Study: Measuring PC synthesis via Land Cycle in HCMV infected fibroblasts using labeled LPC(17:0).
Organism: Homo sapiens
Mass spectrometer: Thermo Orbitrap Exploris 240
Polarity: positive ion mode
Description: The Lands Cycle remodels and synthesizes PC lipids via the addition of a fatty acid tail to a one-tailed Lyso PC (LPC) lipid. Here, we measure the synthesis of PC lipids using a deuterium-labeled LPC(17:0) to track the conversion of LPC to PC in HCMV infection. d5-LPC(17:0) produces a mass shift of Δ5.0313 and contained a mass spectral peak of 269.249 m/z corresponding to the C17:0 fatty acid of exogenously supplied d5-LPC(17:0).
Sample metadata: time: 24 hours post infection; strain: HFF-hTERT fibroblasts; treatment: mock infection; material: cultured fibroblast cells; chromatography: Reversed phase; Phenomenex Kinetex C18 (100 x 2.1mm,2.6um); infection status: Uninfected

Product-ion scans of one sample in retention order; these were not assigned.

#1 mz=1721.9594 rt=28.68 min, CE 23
|peak|mass/charge|relative abundance [%]|
|:-:|:-:|:-:|
|1|193.362|53|
|2|204.329|43|
|3|221.955|44|
|4|321.364|38|
|5|624.760|51|
|6|795.471|44|
|7|861.324|52|
|8|1275.422|49|
|9|1721.954|100|

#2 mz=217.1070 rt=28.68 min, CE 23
|peak|mass/charge|relative abundance [%]|
|:-:|:-:|:-:|
|1|53.957|14|
|2|78.976|14|
|3|155.070|28|
|4|217.107|100|

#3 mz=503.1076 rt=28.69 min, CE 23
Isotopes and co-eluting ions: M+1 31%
|peak|mass/charge|relative abundance [%]|
|:-:|:-:|:-:|
|1|149.045|30|
|2|167.055|29|
|3|281.052|31|
|4|299.062|100|
|5|348.096|17|
|6|359.029|27|
|7|381.650|21|
|8|415.036|81|
|9|487.593|17|
|10|503.105|31|

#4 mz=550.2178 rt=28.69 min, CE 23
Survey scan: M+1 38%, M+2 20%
|peak|mass/charge|relative abundance [%]|
|:-:|:-:|:-:|
|1|85.874|74|
|2|85.935|77|
|3|228.935|99|
|4|308.952|98|
|5|311.916|100|
|6|368.217|81|
|7|427.790|87|
|8|529.413|85|

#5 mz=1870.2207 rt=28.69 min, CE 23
|peak|mass/charge|relative abundance [%]|
|:-:|:-:|:-:|
|1|249.899|76|
|2|281.723|89|
|3|326.360|81|
|4|354.263|80|
|5|566.284|100|
|6|809.795|92|
|7|1330.930|90|

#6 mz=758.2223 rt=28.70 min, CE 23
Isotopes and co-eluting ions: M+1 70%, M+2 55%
|peak|mass/charge|relative abundance [%]|
|:-:|:-:|:-:|
|1|149.045|11|
|2|167.056|12|
|3|221.085|14|
|4|239.095|18|
|5|281.051|28|
|6|295.104|7|
|7|299.062|100|
|8|341.018|8|
|9|355.070|32|
|10|359.028|33|
|11|415.037|38|
|12|429.089|60|
|13|503.107|51|
|14|758.222|7|

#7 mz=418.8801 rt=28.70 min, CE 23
|peak|mass/charge|relative abundance [%]|
|:-:|:-:|:-:|
|1|55.395|98|
|2|57.284|82|
|3|59.823|100|
|4|68.613|84|
|5|95.283|85|
|6|101.833|92|
|7|184.345|84|
|8|276.503|94|

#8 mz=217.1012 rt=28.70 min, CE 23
|peak|mass/charge|relative abundance [%]|
|:-:|:-:|:-:|
|1|121.927|67|
|2|155.070|100|

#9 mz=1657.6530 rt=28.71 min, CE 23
|peak|mass/charge|relative abundance [%]|
|:-:|:-:|:-:|
|1|154.101|50|
|2|202.089|100|
|3|269.625|50|
|4|347.146|55|
|5|362.966|57|
|6|374.863|53|
|7|396.082|66|
|8|539.637|57|
|9|555.377|58|
|10|642.077|60|
|11|948.100|64|
|12|975.282|67|
|13|1431.425|71|
|14|1442.919|62|

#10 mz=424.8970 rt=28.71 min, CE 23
|peak|mass/charge|relative abundance [%]|
|:-:|:-:|:-:|
|1|117.131|76|
|2|127.847|86|
|3|142.152|100|
|4|179.831|79|
|5|229.128|81|
|6|240.813|78|
|7|264.854|76|

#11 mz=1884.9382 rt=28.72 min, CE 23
|peak|mass/charge|relative abundance [%]|
|:-:|:-:|:-:|
|1|194.452|75|
|2|228.934|86|
|3|292.981|72|
|4|296.273|72|
|5|367.507|69|
|6|391.120|90|
|7|621.045|79|
|8|959.180|100|
|9|1168.940|73|
|10|1202.672|66|
|11|1489.091|83|
|12|1778.280|84|

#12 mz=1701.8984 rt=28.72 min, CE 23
|peak|mass/charge|relative abundance [%]|
|:-:|:-:|:-:|
|1|171.179|87|
|2|189.184|95|
|3|237.261|75|
|4|280.461|100|
|5|295.644|86|
|6|338.523|87|
|7|424.027|80|
|8|496.133|85|
|9|518.384|80|
|10|563.078|80|
|11|628.089|79|
|12|1416.799|93|
|13|1441.968|88|

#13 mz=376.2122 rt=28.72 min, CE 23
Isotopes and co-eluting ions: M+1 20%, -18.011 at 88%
|peak|mass/charge|relative abundance [%]|
|:-:|:-:|:-:|
|1|57.015|80|
|2|88.978|100|
|3|107.966|79|
|4|140.180|89|
|5|154.143|90|
|6|195.063|95|
|7|255.156|98|

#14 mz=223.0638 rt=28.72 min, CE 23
|peak|mass/charge|relative abundance [%]|
|:-:|:-:|:-:|
|1|65.982|11|
|2|152.805|12|
|3|223.064|100|

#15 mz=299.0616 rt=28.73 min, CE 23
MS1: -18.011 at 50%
|peak|mass/charge|relative abundance [%]|
|:-:|:-:|:-:|
|1|62.971|100|
|2|169.957|99|

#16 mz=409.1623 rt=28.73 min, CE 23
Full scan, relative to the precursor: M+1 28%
|peak|mass/charge|relative abundance [%]|
|:-:|:-:|:-:|
|1|54.964|26|
|2|67.042|23|
|3|187.242|23|
|4|261.787|23|
|5|310.225|22|
|6|409.161|100|

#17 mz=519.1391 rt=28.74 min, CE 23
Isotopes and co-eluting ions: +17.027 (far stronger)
|peak|mass/charge|relative abundance [%]|
|:-:|:-:|:-:|
|1|66.089|60|
|2|89.055|50|
|3|150.854|52|
|4|167.055|56|
|5|299.062|100|

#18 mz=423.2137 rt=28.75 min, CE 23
|peak|mass/charge|relative abundance [%]|
|:-:|:-:|:-:|
|1|56.917|13|
|2|60.926|14|
|3|72.945|13|
|4|88.978|14|
|5|423.214|100|

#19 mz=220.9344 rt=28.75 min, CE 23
|peak|mass/charge|relative abundance [%]|
|:-:|:-:|:-:|
|1|49.355|14|
|2|54.766|15|
|3|61.531|17|
|4|80.946|18|
|5|90.977|100|
|6|102.148|16|
|7|130.562|17|
|8|197.617|18|

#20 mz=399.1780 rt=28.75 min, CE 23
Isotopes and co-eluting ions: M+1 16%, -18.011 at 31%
|peak|mass/charge|relative abundance [%]|
|:-:|:-:|:-:|
|1|94.126|2|
|2|96.020|2|
|3|261.804|2|
|4|274.736|2|
|5|399.178|100|

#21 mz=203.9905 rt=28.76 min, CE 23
|peak|mass/charge|relative abundance [%]|
|:-:|:-:|:-:|
|1|88.978|12|
|2|128.123|10|
|3|144.055|9|
|4|203.990|100|

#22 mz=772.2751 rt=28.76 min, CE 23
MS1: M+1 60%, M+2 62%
|peak|mass/charge|relative abundance [%]|
|:-:|:-:|:-:|
|1|107.967|89|
|2|111.894|75|
|3|507.200|100|
|4|736.387|84|

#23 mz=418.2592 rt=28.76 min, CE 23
|peak|mass/charge|relative abundance [%]|
|:-:|:-:|:-:|
|1|50.215|87|
|2|64.473|98|
|3|66.660|87|
|4|71.214|100|
|5|77.544|93|
|6|83.037|87|
|7|83.817|96|
|8|97.105|89|
|9|140.384|92|
|10|217.051|98|

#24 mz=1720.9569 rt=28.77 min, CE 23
|peak|mass/charge|relative abundance [%]|
|:-:|:-:|:-:|
|1|194.005|97|
|2|211.865|97|
|3|220.098|92|
|4|285.813|92|
|5|329.603|100|

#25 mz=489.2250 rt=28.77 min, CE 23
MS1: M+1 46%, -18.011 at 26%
|peak|mass/charge|relative abundance [%]|
|:-:|:-:|:-:|
|1|116.009|8|
|2|150.913|8|
|3|200.849|9|
|4|301.029|8|
|5|400.986|8|
|6|418.994|14|
|7|489.225|100|

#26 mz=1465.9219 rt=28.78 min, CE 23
|peak|mass/charge|relative abundance [%]|
|:-:|:-:|:-:|
|1|207.034|90|
|2|334.190|92|
|3|434.307|100|
|4|449.055|89|
|5|894.969|93|
|6|990.978|90|

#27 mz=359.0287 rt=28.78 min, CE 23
|peak|mass/charge|relative abundance [%]|
|:-:|:-:|:-:|
|1|231.205|95|
|2|258.778|100|
|3|271.136|89|
|4|322.713|94|

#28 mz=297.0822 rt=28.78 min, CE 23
|peak|mass/charge|relative abundance [%]|
|:-:|:-:|:-:|
|1|64.944|79|
|2|64.951|92|
|3|68.013|80|
|4|80.965|100|
|5|113.971|94|
|6|280.962|96|

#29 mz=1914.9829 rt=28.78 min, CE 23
|peak|mass/charge|relative abundance [%]|
|:-:|:-:|:-:|
|1|196.099|84|
|2|261.743|65|
|3|587.313|74|
|4|673.178|100|
|5|1158.593|78|
|6|1197.428|88|
|7|1521.797|81|
|8|1759.676|99|
|9|1853.454|92|

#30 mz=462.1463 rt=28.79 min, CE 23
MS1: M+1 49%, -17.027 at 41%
|peak|mass/charge|relative abundance [%]|
|:-:|:-:|:-:|
|1|113.075|100|
|2|126.993|99|
|3|144.882|95|
|4|144.967|84|
|5|163.089|97|
|6|244.818|88|
|7|352.314|80|

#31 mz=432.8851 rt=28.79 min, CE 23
|peak|mass/charge|relative abundance [%]|
|:-:|:-:|:-:|
|1|153.994|88|
|2|172.161|100|
|3|224.179|90|
|4|249.729|100|
|5|382.898|93|
|6|406.345|82|

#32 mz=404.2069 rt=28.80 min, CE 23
|peak|mass/charge|relative abundance [%]|
|:-:|:-:|:-:|
|1|66.996|90|
|2|92.011|92|
|3|172.024|88|
|4|184.019|98|
|5|202.881|90|
|6|267.976|92|
|7|295.028|100|

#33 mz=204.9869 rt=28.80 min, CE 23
|peak|mass/charge|relative abundance [%]|
|:-:|:-:|:-:|
|1|66.014|11|
|2|88.979|16|
|3|134.897|10|
|4|175.020|10|
|5|176.992|10|
|6|204.987|100|

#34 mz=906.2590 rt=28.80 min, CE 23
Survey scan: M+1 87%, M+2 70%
|peak|mass/charge|relative abundance [%]|
|:-:|:-:|:-:|
|1|206.946|77|
|2|297.190|65|
|3|355.071|94|
|4|356.070|73|
|5|394.236|79|
|6|395.784|72|
|7|429.089|100|
|8|430.089|79|
|9|504.037|64|

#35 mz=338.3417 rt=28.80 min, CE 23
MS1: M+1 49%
|peak|mass/charge|relative abundance [%]|
|:-:|:-:|:-:|
|1|125.031|20|
|2|203.099|21|
|3|239.173|27|
|4|247.293|22|
|5|318.898|21|
|6|321.313|25|
|7|338.343|100|

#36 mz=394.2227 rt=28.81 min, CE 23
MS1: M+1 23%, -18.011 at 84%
|peak|mass/charge|relative abundance [%]|
|:-:|:-:|:-:|
|1|106.030|83|
|2|162.176|80|
|3|169.088|87|
|4|206.148|98|
|5|230.788|76|
|6|248.221|100|
|7|259.152|78|

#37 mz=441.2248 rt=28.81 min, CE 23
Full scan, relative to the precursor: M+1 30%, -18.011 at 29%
|peak|mass/charge|relative abundance [%]|
|:-:|:-:|:-:|
|1|69.024|4|
|2|71.988|4|
|3|157.859|3|
|4|169.071|3|
|5|225.245|4|
|6|302.697|4|
|7|418.015|4|
|8|441.225|100|

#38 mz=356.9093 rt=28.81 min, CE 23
|peak|mass/charge|relative abundance [%]|
|:-:|:-:|:-:|
|1|50.993|98|
|2|108.113|82|
|3|134.885|92|
|4|287.009|100|
|5|323.069|71|

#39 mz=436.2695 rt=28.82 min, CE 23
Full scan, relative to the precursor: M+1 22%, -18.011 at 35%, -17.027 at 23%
|peak|mass/charge|relative abundance [%]|
|:-:|:-:|:-:|
|1|61.072|98|
|2|67.076|85|
|3|70.004|79|
|4|90.984|85|
|5|196.213|87|
|6|205.072|99|
|7|321.917|100|
|8|423.044|97|

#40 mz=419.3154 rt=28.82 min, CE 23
|peak|mass/charge|relative abundance [%]|
|:-:|:-:|:-:|
|1|56.566|89|
|2|82.493|100|
|3|97.007|95|
|4|103.163|99|
|5|213.777|92|

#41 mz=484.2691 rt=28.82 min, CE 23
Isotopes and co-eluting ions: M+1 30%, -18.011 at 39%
|peak|mass/charge|relative abundance [%]|
|:-:|:-:|:-:|
|1|53.646|66|
|2|56.625|70|
|3|60.818|73|
|4|65.465|100|
|5|80.019|68|
|6|83.811|70|
|7|94.933|71|
|8|102.764|75|
|9|170.409|73|
|10|267.637|70|
|11|282.677|74|

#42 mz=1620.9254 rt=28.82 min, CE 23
|peak|mass/charge|relative abundance [%]|
|:-:|:-:|:-:|
|1|176.169|56|
|2|190.128|54|
|3|202.089|100|
|4|222.856|58|
|5|284.580|64|
|6|288.897|62|
|7|351.751|61|
|8|354.628|55|
|9|406.700|69|
|10|784.988|54|
|11|939.094|73|
|12|1000.337|60|
|13|1394.708|64|

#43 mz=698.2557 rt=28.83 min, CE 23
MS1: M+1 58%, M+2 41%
|peak|mass/charge|relative abundance [%]|
|:-:|:-:|:-:|
|1|73.889|30|
|2|88.978|56|
|3|140.005|31|
|4|221.084|72|
|5|225.043|35|
|6|239.095|96|
|7|295.103|100|
|8|296.721|32|
|9|299.064|31|
|10|304.144|29|
|11|319.049|32|
|12|369.122|80|
|13|586.439|34|
|14|598.873|35|

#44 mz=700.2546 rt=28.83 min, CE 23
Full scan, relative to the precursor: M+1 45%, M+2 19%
|peak|mass/charge|relative abundance [%]|
|:-:|:-:|:-:|
|1|107.967|89|
|2|242.888|94|
|3|465.066|83|
|4|477.164|89|
|5|539.732|94|
|6|606.366|100|

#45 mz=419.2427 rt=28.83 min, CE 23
|peak|mass/charge|relative abundance [%]|
|:-:|:-:|:-:|
|1|52.588|82|
|2|67.009|85|
|3|97.297|83|
|4|104.631|81|
|5|105.127|75|
|6|108.581|70|
|7|111.297|86|
|8|115.232|77|
|9|157.909|70|
|10|245.512|100|

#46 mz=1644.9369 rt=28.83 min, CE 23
|peak|mass/charge|relative abundance [%]|
|:-:|:-:|:-:|
|1|153.961|97|
|2|174.537|94|
|3|182.462|75|
|4|191.537|76|
|5|201.024|83|
|6|213.138|90|
|7|235.967|82|
|8|349.072|83|
|9|463.149|87|
|10|495.056|86|
|11|793.253|97|
|12|912.825|100|
|13|1430.075|90|

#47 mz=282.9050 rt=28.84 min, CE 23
|peak|mass/charge|relative abundance [%]|
|:-:|:-:|:-:|
|1|57.936|18|
|2|134.046|17|
|3|137.144|17|
|4|187.174|19|
|5|191.034|17|
|6|203.085|100|

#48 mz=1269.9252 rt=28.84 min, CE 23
|peak|mass/charge|relative abundance [%]|
|:-:|:-:|:-:|
|1|273.452|100|
|2|355.941|91|
|3|558.305|94|
|4|574.116|99|

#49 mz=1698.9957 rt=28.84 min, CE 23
|peak|mass/charge|relative abundance [%]|
|:-:|:-:|:-:|
|1|150.870|70|
|2|167.472|66|
|3|168.883|72|
|4|265.320|80|
|5|281.013|83|
|6|339.039|89|
|7|569.982|92|
|8|570.565|100|
|9|605.677|77|
|10|643.589|85|
|11|878.657|78|
|12|931.011|82|
|13|1481.680|86|
|14|1546.581|91|

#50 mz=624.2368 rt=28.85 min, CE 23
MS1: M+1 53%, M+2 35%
|peak|mass/charge|relative abundance [%]|
|:-:|:-:|:-:|
|1|89.895|81|
|2|135.978|77|
|3|239.095|89|
|4|351.680|79|
|5|369.120|100|
|6|469.510|78|

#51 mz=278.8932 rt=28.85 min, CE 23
|peak|mass/charge|relative abundance [%]|
|:-:|:-:|:-:|
|1|53.053|83|
|2|123.915|100|
|3|272.022|90|

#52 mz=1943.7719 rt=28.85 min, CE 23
|peak|mass/charge|relative abundance [%]|
|:-:|:-:|:-:|
|1|175.251|86|
|2|197.247|85|
|3|289.935|86|
|4|411.540|84|
|5|1150.805|100|

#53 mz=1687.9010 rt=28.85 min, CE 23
|peak|mass/charge|relative abundance [%]|
|:-:|:-:|:-:|
|1|161.457|75|
|2|237.228|76|
|3|725.509|75|
|4|945.172|80|
|5|1129.549|100|
|6|1505.913|85|

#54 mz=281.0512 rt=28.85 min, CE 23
|peak|mass/charge|relative abundance [%]|
|:-:|:-:|:-:|
|1|64.011|65|
|2|73.050|54|
|3|281.051|100|

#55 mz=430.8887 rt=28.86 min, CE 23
|peak|mass/charge|relative abundance [%]|
|:-:|:-:|:-:|
|1|63.062|33|
|2|121.983|35|
|3|123.954|35|
|4|147.938|31|
|5|175.185|37|
|6|343.015|40|
|7|360.028|40|
|8|361.027|100|

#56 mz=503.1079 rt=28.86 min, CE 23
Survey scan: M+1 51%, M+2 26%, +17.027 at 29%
|peak|mass/charge|relative abundance [%]|
|:-:|:-:|:-:|
|1|55.924|18|
|2|91.128|18|
|3|146.947|19|
|4|149.045|35|
|5|281.051|41|
|6|299.062|100|
|7|341.033|19|
|8|373.667|21|
|9|399.692|21|
|10|415.038|78|
|11|503.107|33|

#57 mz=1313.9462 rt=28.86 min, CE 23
|peak|mass/charge|relative abundance [%]|
|:-:|:-:|:-:|
|1|238.804|73|
|2|353.178|100|
|3|395.858|77|
|4|478.445|92|
|5|604.955|87|
|6|694.457|83|
|7|743.091|88|
|8|777.204|97|

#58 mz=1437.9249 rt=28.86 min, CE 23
|peak|mass/charge|relative abundance [%]|
|:-:|:-:|:-:|
|1|178.864|89|
|2|231.292|84|
|3|242.187|89|
|4|303.850|94|
|5|400.245|83|
|6|407.952|100|
|7|540.558|89|
|8|543.487|85|
|9|601.718|79|
|10|674.179|80|
|11|706.297|83|

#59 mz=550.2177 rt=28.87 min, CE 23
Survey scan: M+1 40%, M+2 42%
|peak|mass/charge|relative abundance [%]|
|:-:|:-:|:-:|
|1|66.987|92|
|2|69.993|100|
|3|112.074|79|
|4|159.881|81|
|5|212.811|95|
|6|225.165|93|
|7|437.446|88|
|8|460.502|91|
|9|528.961|85|

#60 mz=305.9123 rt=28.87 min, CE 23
|peak|mass/charge|relative abundance [%]|
|:-:|:-:|:-:|
|1|53.011|93|
|2|88.507|87|
|3|98.779|91|
|4|98.831|79|
|5|103.550|100|
|6|259.129|92|
